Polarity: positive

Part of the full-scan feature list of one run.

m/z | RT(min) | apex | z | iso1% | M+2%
181.014 | 24.45 | 3.8e5 | - | - | -
319.227 | 24.45 | 2.3e5 | - | - | -
239.143 | 24.50 | 1.0e6 | - | - | -
201.976 | 24.50 | 7.1e5 | - | - | -
217.998 | 24.50 | 4.1e5 | - | - | -
214.090 | 24.50 | 4.1e5 | - | - | -
199.029 | 24.50 | 2.8e5 | - | - | -
241.884 | 24.50 | 2.6e5 | - | - | -
181.988 | 24.50 | 2.0e5 | - | - | -
223.988 | 24.56 | 7.6e5 | - | - | -
172.977 | 24.56 | 6.7e5 | - | - | -
217.003 | 24.56 | 6.5e5 | - | - | -
255.232 | 24.56 | 4.9e5 | - | - | -
224.186 | 24.56 | 4.6e5 | - | - | -
258.886 | 24.56 | 4.4e5 | - | - | -
139.988 | 24.56 | 4.1e5 | - | - | -
331.885 | 24.56 | 3.4e5 | - | - | -
321.894 | 24.56 | 3.0e5 | - | - | -
349.179 | 24.61 | 9.8e5 | - | - | -
204.967 | 24.61 | 6.6e5 | - | - | -
154.990 | 24.61 | 6.1e5 | - | - | -
158.961 | 24.61 | 5.1e5 | - | - | -
325.937 | 24.61 | 4.2e5 | - | - | -
258.243 | 24.61 | 3.5e5 | - | - | -
184.961 | 24.61 | 3.3e5 | - | - | -
189.980 | 24.61 | 3.1e5 | - | - | -
225.185 | 24.61 | 2.8e5 | - | - | -
141.958 | 24.61 | 2.8e5 | - | - | -
272.902 | 24.61 | 2.6e5 | - | - | -
215.007 | 24.61 | 2.0e5 | - | - | -
220.011 | 24.61 | 1.9e5 | - | - | -
239.225 | 24.66 | 8.9e5 | - | - | -
303.884 | 24.66 | 7.2e5 | - | - | -
217.180 | 24.66 | 6.8e5 | - | - | -
241.216 | 24.66 | 5.4e5 | - | - | -
461.363 | 24.66 | 3.1e5 | - | - | -
198.017 | 24.66 | 3.1e5 | - | - | -
145.303 | 24.71 | 1.2e6 | - | - | -
211.169 | 24.71 | 4.6e5 | - | - | -
181.014 | 24.71 | 4.4e5 | - | - | -
